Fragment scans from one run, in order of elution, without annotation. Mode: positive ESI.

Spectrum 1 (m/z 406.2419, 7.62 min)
1. 187.1275[50]
2. 201.1214[57]
3. 265.1612[97]
4. 276.1450[249]
5. 322.2455[72]
6. 323.1240[271]
7. 343.2180[885]
8. 361.2228[999]
9. 388.1570[864]
10. 389.1975[762]

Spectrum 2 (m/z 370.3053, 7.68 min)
1. 294.2780[304]
2. 295.2828[97]
3. 307.1765[153]
4. 312.1513[268]
5. 325.2132[310]
6. 328.1005[79]
7. 334.2168[999]
8. 338.2507[82]
9. 352.2345[374]
10. 353.3309[123]

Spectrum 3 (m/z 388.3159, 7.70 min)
1. 163.0403[162]
2. 199.1616[95]
3. 247.1070[174]
4. 278.2416[842]
5. 296.2131[793]
6. 325.2457[143]
7. 343.1368[999]
8. 352.2203[145]
9. 370.1725[254]
10. 371.2548[176]

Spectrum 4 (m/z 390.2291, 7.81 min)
1. 139.9962[18]
2. 168.1871[33]
3. 170.0852[27]
4. 185.1507[66]
5. 187.1892[68]
6. 206.0844[67]
7. 251.2349[25]
8. 307.1003[679]
9. 372.2578[22]
10. 373.1837[999]

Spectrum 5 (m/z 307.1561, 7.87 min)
1. 260.0732[102]
2. 277.0932[999]
3. 277.8886[17]
4. 289.1041[208]
5. 290.2308[64]

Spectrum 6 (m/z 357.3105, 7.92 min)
1. 172.1141[488]
2. 212.1575[141]
3. 227.1789[92]
4. 239.1962[220]
5. 276.2173[116]
6. 292.2086[92]
7. 294.2341[687]
8. 312.2220[999]
9. 339.1608[516]
10. 340.1646[177]

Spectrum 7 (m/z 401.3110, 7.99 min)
1. 201.0506[71]
2. 203.1604[68]
3. 271.2368[61]
4. 301.1351[95]
5. 329.1869[77]
6. 356.1978[118]
7. 365.3395[237]
8. 369.1976[129]
9. 383.2800[999]
10. 384.1835[405]

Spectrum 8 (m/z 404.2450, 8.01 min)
1. 182.1303[75]
2. 184.9806[43]
3. 199.0312[77]
4. 201.1620[71]
5. 206.0425[63]
6. 321.2028[496]
7. 341.1707[90]
8. 359.2299[706]
9. 386.2065[177]
10. 387.2101[999]

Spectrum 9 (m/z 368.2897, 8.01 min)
1. 91.8880[147]
2. 127.1065[154]
3. 128.9536[394]
4. 180.0985[393]
5. 194.1159[203]
6. 292.2271[388]
7. 327.0775[303]
8. 332.2188[999]
9. 350.1051[281]
10. 350.2273[222]

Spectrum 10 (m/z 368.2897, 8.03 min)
1. 194.0197[167]
2. 292.1954[381]
3. 309.2500[152]
4. 310.1505[669]
5. 312.1497[153]
6. 323.1589[705]
7. 332.1085[353]
8. 334.2359[142]
9. 350.1282[999]
10. 351.1679[585]

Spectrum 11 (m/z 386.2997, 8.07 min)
1. 276.2493[364]
2. 301.1259[125]
3. 305.3228[226]
4. 323.2669[999]
5. 328.2669[353]
6. 341.1830[893]
7. 350.2396[305]
8. 354.2415[335]
9. 368.2980[709]
10. 369.3084[574]

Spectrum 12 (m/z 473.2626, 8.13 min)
1. 223.0228[105]
2. 401.2327[119]
3. 414.9763[102]
4. 417.2869[183]
5. 437.2762[112]
6. 438.2484[181]
7. 441.2984[97]
8. 454.3046[142]
9. 455.2615[999]
10. 456.4030[462]

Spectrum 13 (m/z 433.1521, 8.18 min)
1. 215.1606[106]
2. 223.0159[111]
3. 244.9138[150]
4. 279.0585[290]
5. 320.9448[606]
6. 322.9478[205]
7. 335.1066[107]
8. 377.0371[999]
9. 415.2786[91]
10. 416.2944[50]

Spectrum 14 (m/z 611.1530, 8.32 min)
1. 355.0262[141]
2. 356.0126[191]
3. 461.1928[14]
4. 499.1588[16]
5. 526.0103[15]
6. 555.0877[999]
7. 555.9037[15]
8. 578.2182[21]
9. 593.0959[30]
10. 594.1318[18]

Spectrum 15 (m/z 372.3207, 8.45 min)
1. 101.0594[111]
2. 111.0435[211]
3. 128.9536[145]
4. 129.0537[134]
5. 208.1298[145]
6. 242.1550[142]
7. 245.0851[150]
8. 278.2726[95]
9. 334.2348[999]
10. 336.2500[210]

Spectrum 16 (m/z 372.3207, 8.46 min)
1. 128.9707[274]
2. 259.2525[525]
3. 260.1140[662]
4. 314.2055[292]
5. 327.2062[999]
6. 334.2389[695]
7. 336.2502[386]
8. 354.0586[588]
9. 355.1299[465]
10. 356.0779[402]

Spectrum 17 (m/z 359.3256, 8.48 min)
1. 210.0811[316]
2. 240.1382[111]
3. 276.2223[78]
4. 294.3203[96]
5. 296.2730[218]
6. 311.2563[79]
7. 314.2812[999]
8. 327.2147[74]
9. 341.2688[496]
10. 342.1505[482]

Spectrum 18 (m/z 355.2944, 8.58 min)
1. 183.0502[643]
2. 206.9543[331]
3. 267.1462[815]
4. 291.2028[409]
5. 309.2451[421]
6. 310.2086[963]
7. 311.9890[521]
8. 313.1395[288]
9. 323.3929[440]
10. 337.2215[999]

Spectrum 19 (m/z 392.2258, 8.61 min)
1. 148.9665[87]
2. 184.1429[231]
3. 222.0847[604]
4. 237.1013[999]
5. 295.0881[260]
6. 306.8921[104]
7. 328.9078[105]
8. 361.2708[289]
9. 374.3148[403]
10. 375.2141[491]

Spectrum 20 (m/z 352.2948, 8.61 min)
1. 128.9532[74]
2. 194.1147[186]
3. 222.1099[118]
4. 224.1236[70]
5. 234.0875[113]
6. 270.2418[68]
7. 282.1597[87]
8. 316.1649[223]
9. 317.1490[102]
10. 334.1753[999]

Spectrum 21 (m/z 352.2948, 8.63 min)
1. 210.0651[22]
2. 222.2358[125]
3. 224.9294[22]
4. 226.0724[67]
5. 238.1872[163]
6. 289.0298[60]
7. 316.1203[73]
8. 334.2076[999]
9. 335.2723[83]
10. 352.2979[454]

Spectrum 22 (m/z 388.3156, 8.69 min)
1. 219.9502[60]
2. 278.2251[316]
3. 296.2843[222]
4. 331.1011[336]
5. 332.1693[999]
6. 343.2527[422]
7. 350.2668[72]
8. 352.3165[282]
9. 370.1524[99]
10. 371.2061[83]

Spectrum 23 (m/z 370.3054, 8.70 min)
1. 109.0998[17]
2. 128.9528[34]
3. 194.1143[33]
4. 208.1309[69]
5. 220.1302[157]
6. 248.1056[18]
7. 316.2238[44]
8. 327.0844[22]
9. 328.0815[115]
10. 334.2344[999]

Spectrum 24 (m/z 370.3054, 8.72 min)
1. 220.1059[154]
2. 294.3157[135]
3. 307.1128[72]
4. 312.2542[77]
5. 325.2693[559]
6. 334.1931[999]
7. 335.1980[84]
8. 352.1580[237]
9. 353.3269[187]
10. 370.3030[157]

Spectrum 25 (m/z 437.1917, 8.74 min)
1. 235.0304[92]
2. 322.9623[488]
3. 324.9055[881]
4. 326.8928[141]
5. 374.1989[96]
6. 392.1287[410]
7. 392.7602[119]
8. 402.3956[124]
9. 419.2326[999]
10. 420.2919[192]

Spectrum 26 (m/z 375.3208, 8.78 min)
1. 155.0862[255]
2. 172.1147[999]
3. 208.1805[247]
4. 220.2482[364]
5. 233.1364[721]
6. 235.1009[272]
7. 275.1396[734]
8. 330.2903[914]
9. 357.2448[856]
10. 358.1306[284]

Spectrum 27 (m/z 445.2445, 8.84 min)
1. 220.9825[164]
2. 360.2284[200]
3. 362.3058[57]
4. 382.3604[80]
5. 386.9561[56]
6. 413.2639[999]
7. 427.1719[569]
8. 428.1635[267]
9. 429.0273[146]
10. 436.8268[74]

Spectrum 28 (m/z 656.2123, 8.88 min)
1. 292.1935[295]
2. 471.4604[181]
3. 477.2139[193]
4. 553.7482[210]
5. 575.2709[222]
6. 596.0338[209]
7. 611.2753[999]
8. 637.9050[612]
9. 638.6804[620]
10. 639.5198[211]

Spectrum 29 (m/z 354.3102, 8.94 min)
1. 228.1210[97]
2. 266.9942[357]
3. 294.7096[133]
4. 296.9366[88]
5. 308.2234[175]
6. 322.2994[265]
7. 326.1958[175]
8. 336.2118[397]
9. 339.0572[103]
10. 354.3104[999]

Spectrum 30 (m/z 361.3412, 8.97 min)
1. 208.0975[157]
2. 222.2102[164]
3. 233.1358[216]
4. 278.1026[306]
5. 288.1439[182]
6. 316.2563[616]
7. 329.2326[268]
8. 343.3306[999]
9. 344.3343[480]
10. 359.3193[249]

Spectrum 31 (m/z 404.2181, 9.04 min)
1. 170.0963[66]
2. 182.1532[62]
3. 199.1802[52]
4. 206.0727[202]
5. 221.1104[95]
6. 265.2264[71]
7. 321.1720[999]
8. 370.1921[74]
9. 386.1435[78]
10. 387.2186[449]

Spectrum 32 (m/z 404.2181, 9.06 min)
1. 199.1328[99]
2. 206.0169[86]
3. 234.1368[48]
4. 318.9897[44]
5. 321.2436[244]
6. 372.1992[45]
7. 382.9010[56]
8. 386.2592[245]
9. 387.2202[999]
10. 402.3716[45]

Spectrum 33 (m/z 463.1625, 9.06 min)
1. 147.1165[47]
2. 170.1171[17]
3. 177.0305[22]
4. 239.0462[19]
5. 275.0071[337]
6. 351.0382[325]
7. 407.1005[999]
8. 463.1640[300]

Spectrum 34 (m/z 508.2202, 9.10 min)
1. 195.1092[48]
2. 421.3720[26]
3. 422.6758[21]
4. 427.4763[24]
5. 445.3245[39]
6. 462.3110[56]
7. 463.1612[999]
8. 489.4036[26]
9. 490.3698[162]
10. 491.3744[36]

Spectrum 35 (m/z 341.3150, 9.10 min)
1. 95.0851[47]
2. 128.9530[69]
3. 170.0958[46]
4. 179.0614[48]
5. 206.0723[286]
6. 258.0438[999]
7. 280.0642[28]
8. 287.1299[51]
9. 323.1069[183]
10. 324.0896[29]

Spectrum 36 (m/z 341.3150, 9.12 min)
1. 125.0693[58]
2. 170.1502[70]
3. 206.0833[229]
4. 258.0320[743]
5. 278.1753[103]
6. 285.3414[148]
7. 287.1047[65]
8. 287.9997[66]
9. 323.1052[999]
10. 324.1705[335]

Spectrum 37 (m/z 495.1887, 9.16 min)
1. 294.2210[12]
2. 313.1571[19]
3. 369.1867[159]
4. 385.1808[12]
5. 395.3575[12]
6. 439.0913[999]
7. 439.8013[40]
8. 449.4067[15]
9. 463.1301[14]
10. 477.3034[32]

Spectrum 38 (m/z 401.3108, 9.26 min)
1. 236.0428[186]
2. 239.2862[79]
3. 271.1103[98]
4. 318.1043[139]
5. 340.3166[86]
6. 341.2366[163]
7. 342.2408[93]
8. 365.2643[378]
9. 383.3035[999]
10. 384.3406[214]

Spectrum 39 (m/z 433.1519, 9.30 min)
1. 216.0306[102]
2. 223.0060[85]
3. 244.8722[153]
4. 279.0350[170]
5. 280.0282[297]
6. 320.9756[276]
7. 322.0102[288]
8. 377.0619[487]
9. 378.0671[999]
10. 389.1777[206]

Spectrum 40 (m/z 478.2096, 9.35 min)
1. 305.1616[20]
2. 307.2853[15]
3. 337.3167[31]
4. 420.1018[13]
5. 433.1024[999]
6. 433.8714[45]
7. 445.8126[14]
8. 459.2979[25]
9. 460.2429[132]
10. 461.3379[56]

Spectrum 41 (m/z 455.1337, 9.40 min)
1. 355.2141[83]
2. 367.4152[80]
3. 375.1943[212]
4. 391.2853[148]
5. 392.3763[78]
6. 409.2574[465]
7. 410.3319[165]
8. 436.4469[224]
9. 437.3763[999]
10. 438.2536[249]

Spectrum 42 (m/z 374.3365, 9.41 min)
1. 133.1006[80]
2. 206.0728[180]
3. 207.0758[174]
4. 221.1109[132]
5. 255.2303[174]
6. 282.2807[89]
7. 291.1336[303]
8. 344.4062[79]
9. 357.1790[448]
10. 374.3409[999]

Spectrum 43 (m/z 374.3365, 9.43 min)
1. 201.1255[48]
2. 233.0738[51]
3. 247.1047[45]
4. 254.9650[45]
5. 304.1101[72]
6. 314.7970[86]
7. 330.0315[66]
8. 356.2721[260]
9. 357.3075[280]
10. 374.3396[999]

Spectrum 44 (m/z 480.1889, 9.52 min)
1. 128.9536[69]
2. 162.2002[44]
3. 164.9204[999]
4. 244.7398[50]
5. 254.2155[52]
6. 295.2741[62]
7. 309.2528[159]
8. 407.1005[339]
9. 462.1755[76]
10. 462.3679[90]

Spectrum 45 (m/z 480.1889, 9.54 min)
1. 164.9297[71]
2. 317.2285[29]
3. 338.3046[44]
4. 435.3225[74]
5. 444.4419[30]
6. 445.4519[30]
7. 461.6653[142]
8. 462.5283[502]
9. 463.1924[999]
10. 463.9088[46]

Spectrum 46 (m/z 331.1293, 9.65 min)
1. 83.0919[61]
2. 101.1289[16]
3. 174.9457[596]
4. 180.9927[48]
5. 227.0539[55]
6. 230.9899[536]
7. 245.0886[10]
8. 275.0151[999]
9. 301.1700[12]
10. 313.2390[30]

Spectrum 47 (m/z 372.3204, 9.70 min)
1. 242.2513[141]
2. 259.0958[226]
3. 260.1923[498]
4. 287.0268[193]
5. 309.2762[270]
6. 327.1914[999]
7. 336.1607[260]
8. 354.3488[519]
9. 355.2091[180]
10. 356.1150[399]

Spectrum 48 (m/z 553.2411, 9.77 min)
1. 449.3200[245]
2. 463.4035[97]
3. 477.4257[148]
4. 492.9599[85]
5. 494.3589[103]
6. 495.3560[999]
7. 496.2143[94]
8. 508.3846[76]
9. 535.3112[295]
10. 536.2405[112]

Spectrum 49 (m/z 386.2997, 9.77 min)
1. 185.0717[30]
2. 199.0685[31]
3. 264.1046[26]
4. 276.2784[55]
5. 294.3633[35]
6. 323.2051[309]
7. 328.9549[40]
8. 331.1909[167]
9. 341.1469[999]
10. 369.1240[96]

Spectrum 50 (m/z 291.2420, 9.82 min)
1. 170.0594[161]
2. 179.0117[46]
3. 205.9904[571]
4. 208.0654[428]
5. 217.0753[50]
6. 221.1051[65]
7. 235.1125[49]
8. 245.2545[41]
9. 273.1862[206]
10. 274.1760[999]

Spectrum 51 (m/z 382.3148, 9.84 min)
1. 103.0075[999]
2. 175.1523[578]
3. 197.0756[40]
4. 226.0786[62]
5. 252.0349[63]
6. 307.2052[40]
7. 337.2489[163]
8. 340.2670[35]
9. 350.0707[54]
10. 364.2487[536]

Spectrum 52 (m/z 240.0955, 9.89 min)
1. 127.1078[13]
2. 167.1599[13]
3. 181.1265[33]
4. 193.9317[10]
5. 195.1592[20]
6. 205.0309[19]
7. 209.0508[327]
8. 220.1242[14]
9. 222.0023[999]
10. 222.9499[21]

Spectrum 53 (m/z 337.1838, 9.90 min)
1. 131.0424[37]
2. 196.1466[263]
3. 208.0309[102]
4. 210.1144[86]
5. 220.0276[49]
6. 235.0410[56]
7. 254.0981[237]
8. 263.9606[37]
9. 319.1176[799]
10. 320.1450[999]

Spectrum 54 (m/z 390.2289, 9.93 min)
1. 183.9911[184]
2. 219.9808[602]
3. 237.1051[999]
4. 249.0296[861]
5. 293.1292[343]
6. 345.1507[116]
7. 359.1805[252]
8. 371.4352[41]
9. 372.3659[125]
10. 373.2621[208]

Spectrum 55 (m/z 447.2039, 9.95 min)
1. 165.0309[97]
2. 241.0620[38]
3. 297.1245[74]
4. 318.2421[22]
5. 332.2581[22]
6. 353.1871[516]
7. 391.1428[270]
8. 413.3041[72]
9. 430.3307[58]
10. 447.2049[999]

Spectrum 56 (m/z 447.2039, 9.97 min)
1. 297.1852[32]
2. 333.2776[24]
3. 335.0347[23]
4. 349.2408[56]
5. 353.1576[699]
6. 391.1134[999]
7. 412.2647[61]
8. 413.2677[45]
9. 429.3134[68]
10. 430.2989[686]

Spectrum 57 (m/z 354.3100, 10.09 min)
1. 103.0699[999]
2. 119.1158[17]
3. 163.0858[12]
4. 175.0644[632]
5. 186.1869[10]
6. 195.0900[15]
7. 336.2649[152]
8. 337.2812[374]

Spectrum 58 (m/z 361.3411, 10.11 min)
1. 223.1166[44]
2. 269.1663[67]
3. 298.2883[34]
4. 316.2466[999]
5. 317.1380[30]
6. 325.1056[34]
7. 329.3482[78]
8. 343.2785[214]
9. 344.1753[76]
10. 359.1982[39]

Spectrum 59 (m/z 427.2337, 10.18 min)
1. 110.9818[40]
2. 128.9863[156]
3. 141.1832[17]
4. 251.2280[19]
5. 269.1786[999]
6. 287.1583[215]
7. 381.2662[18]
8. 408.2387[16]
9. 409.2430[139]
10. 410.2239[37]

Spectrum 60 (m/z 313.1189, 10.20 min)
1. 83.0917[305]
2. 175.0243[255]
3. 183.0927[46]
4. 201.1315[38]
5. 227.1188[84]
6. 230.9548[37]
7. 256.9816[999]
8. 294.1837[89]
9. 295.1749[182]
10. 296.2061[146]

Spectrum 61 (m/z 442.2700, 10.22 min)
1. 270.1549[244]
2. 357.1637[817]
3. 360.2798[296]
4. 379.3758[231]
5. 380.2726[227]
6. 382.3001[276]
7. 397.2685[383]
8. 406.1005[188]
9. 424.2769[999]
10. 425.2725[835]

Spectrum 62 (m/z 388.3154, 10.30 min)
1. 132.0899[172]
2. 163.0747[558]
3. 220.0878[777]
4. 221.1081[173]
5. 230.0977[181]
6. 243.2120[304]
7. 261.2213[258]
8. 268.2769[172]
9. 278.2502[179]
10. 332.1334[999]

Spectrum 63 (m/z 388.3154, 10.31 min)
1. 163.0762[123]
2. 278.2608[515]
3. 294.1588[94]
4. 296.2941[88]
5. 325.2318[70]
6. 332.1662[196]
7. 343.1581[999]
8. 370.2497[235]
9. 371.1464[244]
10. 388.3189[164]

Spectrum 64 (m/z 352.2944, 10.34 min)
1. 94.0261[308]
2. 123.0648[184]
3. 124.0726[192]
4. 152.0676[999]
5. 166.0833[175]
6. 184.0261[141]
7. 198.0417[141]
8. 210.1094[254]
9. 295.2737[197]
10. 335.3062[157]

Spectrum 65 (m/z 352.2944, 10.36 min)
1. 123.9943[186]
2. 152.0161[598]
3. 167.1176[184]
4. 208.0433[348]
5. 210.1419[999]
6. 218.2514[164]
7. 224.0472[278]
8. 298.0599[378]
9. 306.2371[202]
10. 307.2771[263]

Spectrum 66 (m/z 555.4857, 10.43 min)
1. 261.1777[21]
2. 278.1440[100]
3. 503.4982[40]
4. 520.4695[201]
5. 521.4364[272]
6. 522.4668[21]
7. 537.4642[24]
8. 538.4563[999]
9. 539.3943[64]
10. 555.4930[678]

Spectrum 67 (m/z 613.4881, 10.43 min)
1. 128.9530[110]
2. 300.2160[182]
3. 318.2266[999]
4. 336.2382[123]
5. 356.0721[166]
6. 357.0671[147]
7. 358.0667[147]
8. 527.2130[680]
9. 577.4562[538]
10. 595.4653[213]

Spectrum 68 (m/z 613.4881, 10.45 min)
1. 355.1133[79]
2. 356.1681[282]
3. 357.0115[245]
4. 358.1208[193]
5. 527.2847[135]
6. 553.1626[95]
7. 557.2839[62]
8. 577.5231[759]
9. 595.4469[999]
10. 596.2551[157]

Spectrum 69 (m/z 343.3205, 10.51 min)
1. 141.0039[80]
2. 168.1180[56]
3. 182.1167[87]
4. 199.1095[141]
5. 206.0847[144]
6. 215.1155[44]
7. 297.3593[154]
8. 314.9455[92]
9. 325.2846[999]
10. 326.2472[128]

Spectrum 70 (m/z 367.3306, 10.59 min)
1. 227.0765[21]
2. 233.1635[30]
3. 294.1711[999]
4. 307.1270[24]
5. 309.1150[46]
6. 321.2159[48]
7. 322.2659[29]
8. 335.3781[48]
9. 349.2131[216]
10. 350.1934[41]

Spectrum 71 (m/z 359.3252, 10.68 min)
1. 233.0294[105]
2. 249.0462[18]
3. 261.0746[15]
4. 278.3283[22]
5. 296.1800[187]
6. 299.2037[22]
7. 313.2924[40]
8. 314.1820[999]
9. 341.1556[106]
10. 342.1624[33]

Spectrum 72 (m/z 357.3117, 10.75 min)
1. 113.0995[28]
2. 114.9815[65]
3. 133.0649[29]
4. 245.1641[83]
5. 269.0792[27]
6. 294.2069[279]
7. 312.2108[999]
8. 313.1086[27]
9. 339.2026[168]
10. 340.0850[46]

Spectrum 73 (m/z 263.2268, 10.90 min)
1. 109.1200[66]
2. 135.1382[62]
3. 137.1477[80]
4. 149.1718[95]
5. 161.1404[67]
6. 163.1685[88]
7. 174.9751[132]
8. 179.2147[52]
9. 243.1716[47]
10. 245.2691[999]

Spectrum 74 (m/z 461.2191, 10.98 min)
1. 109.0410[19]
2. 165.0307[130]
3. 175.0875[14]
4. 241.0615[35]
5. 297.1243[59]
6. 353.1866[577]
7. 405.1576[199]
8. 427.3196[27]
9. 444.3451[25]
10. 461.2203[999]

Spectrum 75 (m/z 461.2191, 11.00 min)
1. 164.9551[29]
2. 297.1793[37]
3. 353.1537[887]
4. 363.2524[31]
5. 405.1202[999]
6. 406.1243[34]
7. 426.3170[41]
8. 427.3212[31]
9. 443.2991[162]
10. 444.2988[474]

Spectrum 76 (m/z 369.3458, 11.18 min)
1. 109.1008[35]
2. 189.0841[36]
3. 189.8739[31]
4. 198.9930[32]
5. 227.0462[180]
6. 261.0029[35]
7. 313.1193[47]
8. 327.0771[999]
9. 328.0828[86]
10. 369.3463[167]

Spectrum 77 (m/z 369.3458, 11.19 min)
1. 227.0202[393]
2. 278.2825[243]
3. 280.2831[552]
4. 283.1498[171]
5. 296.3515[221]
6. 313.1164[999]
7. 324.2535[538]
8. 327.1263[894]
9. 333.1599[281]
10. 351.2723[599]

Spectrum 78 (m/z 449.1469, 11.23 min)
1. 261.0553[20]
2. 337.0464[57]
3. 391.3839[14]
4. 393.0867[999]
5. 394.2910[16]
6. 404.2788[12]
7. 414.3310[122]
8. 415.4171[33]
9. 431.3488[85]
10. 432.3543[453]

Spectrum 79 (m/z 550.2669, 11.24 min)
1. 101.0596[27]
2. 239.1872[17]
3. 242.0616[17]
4. 260.9913[180]
5. 337.0231[173]
6. 393.0850[999]
7. 395.3700[19]
8. 410.0049[19]
9. 449.1476[896]
10. 517.3614[33]

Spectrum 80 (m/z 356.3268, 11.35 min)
1. 210.0427[168]
2. 226.2415[225]
3. 255.1546[213]
4. 266.9184[183]
5. 267.9435[191]
6. 269.0711[317]
7. 270.2527[177]
8. 311.2159[870]
9. 338.2086[999]
10. 339.3590[467]

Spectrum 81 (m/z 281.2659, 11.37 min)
1. 142.0611[16]
2. 165.2046[20]
3. 171.1821[16]
4. 180.2222[26]
5. 185.2324[21]
6. 221.2730[25]
7. 245.2138[80]
8. 246.2243[393]
9. 263.2038[225]
10. 264.2143[999]

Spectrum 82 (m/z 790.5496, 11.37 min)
1. 115.0749[229]
2. 117.0905[999]
3. 150.0451[74]
4. 175.1321[193]
5. 233.1716[136]
6. 243.2059[73]
7. 359.3886[71]
8. 372.1344[89]
9. 467.9778[73]
10. 594.0855[77]

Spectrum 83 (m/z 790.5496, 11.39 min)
1. 175.1300[59]
2. 233.1603[113]
3. 291.2754[147]
4. 349.1831[128]
5. 407.2965[79]
6. 465.3663[120]
7. 523.3820[36]
8. 605.5411[550]
9. 773.5631[999]
10. 774.2871[51]

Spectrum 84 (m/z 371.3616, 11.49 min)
1. 128.9407[233]
2. 146.9973[228]
3. 172.0872[298]
4. 241.0037[297]
5. 259.1369[999]
6. 294.1840[125]
7. 315.1027[887]
8. 326.1862[251]
9. 353.2899[139]
10. 355.1210[359]

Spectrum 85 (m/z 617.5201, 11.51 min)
1. 302.2244[93]
2. 320.2591[60]
3. 446.3961[53]
4. 485.3167[49]
5. 559.3397[86]
6. 581.5566[380]
7. 582.3542[65]
8. 599.5105[999]
9. 600.5680[227]
10. 608.9866[81]

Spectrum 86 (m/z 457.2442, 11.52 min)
1. 151.0773[65]
2. 156.1379[999]
3. 157.1413[547]
4. 233.0833[88]
5. 249.1144[106]
6. 280.8188[58]
7. 302.6982[62]
8. 322.8616[59]
9. 408.4689[60]
10. 439.2508[85]

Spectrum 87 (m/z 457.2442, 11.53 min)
1. 156.0992[295]
2. 157.1327[230]
3. 222.1576[97]
4. 250.1567[87]
5. 321.2892[84]
6. 412.2919[279]
7. 413.3180[99]
8. 438.7606[75]
9. 439.3965[999]
10. 440.4054[205]

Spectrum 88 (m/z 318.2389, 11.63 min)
1. 300.2476[999]

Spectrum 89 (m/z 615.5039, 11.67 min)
1. 124.9371[496]
2. 128.9535[90]
3. 142.9476[314]
4. 300.2191[57]
5. 318.2254[126]
6. 320.2437[67]
7. 509.1983[106]
8. 510.2059[478]
9. 527.2158[141]
10. 528.2163[999]

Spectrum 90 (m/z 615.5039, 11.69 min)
1. 358.0916[33]
2. 510.2604[109]
3. 527.3286[103]
4. 528.2408[999]
5. 529.1663[27]
6. 552.5944[27]
7. 585.3678[34]
8. 592.8889[27]
9. 597.4382[272]
10. 598.4827[35]

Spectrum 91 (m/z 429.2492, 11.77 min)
1. 98.9839[999]
2. 128.9539[14]
3. 133.0761[16]
4. 149.0442[33]
5. 208.9523[487]
6. 233.0826[63]
7. 318.9215[86]
8. 341.0168[89]
9. 359.0273[163]
10. 397.1995[16]

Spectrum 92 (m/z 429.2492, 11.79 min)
1. 208.8740[142]
2. 233.2791[11]
3. 283.0818[11]
4. 318.9062[999]
5. 340.9805[129]
6. 383.4043[15]
7. 397.2445[14]
8. 411.3104[66]
9. 412.3105[23]

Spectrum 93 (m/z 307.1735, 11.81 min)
1. 100.0553[21]
2. 170.1214[80]
3. 206.1267[27]
4. 208.0024[318]
5. 223.2704[28]
6. 224.1147[279]
7. 271.2563[17]
8. 289.2065[78]
9. 290.1523[999]
10. 290.9796[22]

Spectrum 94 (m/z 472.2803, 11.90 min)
1. 104.0191[522]
2. 107.0508[539]
3. 151.9661[551]
4. 224.9876[490]
5. 254.2680[468]
6. 259.9654[576]
7. 262.0938[999]
8. 263.0941[925]
9. 296.1835[489]
10. 425.7502[559]

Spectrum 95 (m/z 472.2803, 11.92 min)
1. 221.0844[148]
2. 290.1366[136]
3. 399.2075[999]
4. 409.1927[164]
5. 412.2358[209]
6. 414.2397[138]
7. 427.4257[587]
8. 440.3397[181]
9. 454.3278[613]
10. 455.4264[319]

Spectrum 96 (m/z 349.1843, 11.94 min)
1. 208.0804[76]
2. 233.0223[52]
3. 235.0696[162]
4. 248.9864[236]
5. 250.0482[196]
6. 266.0727[131]
7. 293.0193[526]
8. 320.1202[96]
9. 331.1403[999]
10. 332.0570[250]

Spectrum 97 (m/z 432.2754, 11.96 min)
1. 206.0133[69]
2. 227.1122[66]
3. 229.2783[80]
4. 320.8700[232]
5. 321.8724[95]
6. 322.9088[131]
7. 349.1508[497]
8. 387.2663[57]
9. 414.5012[90]
10. 415.2502[999]

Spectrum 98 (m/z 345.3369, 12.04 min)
1. 168.1553[80]
2. 172.1122[600]
3. 185.1332[387]
4. 268.3200[83]
5. 281.2893[75]
6. 296.3147[99]
7. 298.1745[172]
8. 313.2024[999]
9. 327.3177[300]
10. 328.3026[90]

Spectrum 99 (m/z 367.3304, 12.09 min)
1. 194.0917[142]
2. 225.2039[61]
3. 277.1582[70]
4. 294.1510[999]
5. 295.2319[200]
6. 309.1106[124]
7. 321.3782[67]
8. 322.2397[147]
9. 349.2402[546]
10. 350.3083[65]

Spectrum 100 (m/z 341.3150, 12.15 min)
1. 109.0163[570]
2. 251.1479[585]
3. 265.1340[230]
4. 269.2153[277]
5. 287.2840[173]
6. 296.3677[350]
7. 305.1980[190]
8. 310.1348[218]
9. 323.2469[636]
10. 324.2809[999]

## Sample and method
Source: Mus musculus
MS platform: LTQ Orbitrap Velos
Preparation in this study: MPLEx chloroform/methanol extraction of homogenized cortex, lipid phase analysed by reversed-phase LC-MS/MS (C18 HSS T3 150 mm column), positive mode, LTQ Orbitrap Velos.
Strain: C57BL/6J
Method: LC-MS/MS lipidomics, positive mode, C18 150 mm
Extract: MPLEx chloroform/methanol, lipid phase
Time: 4 days
Treatment: West Nile virus E218A mutant
Material: brain cortex
Study: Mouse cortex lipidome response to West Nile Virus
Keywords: omics, lipidomics, WNV
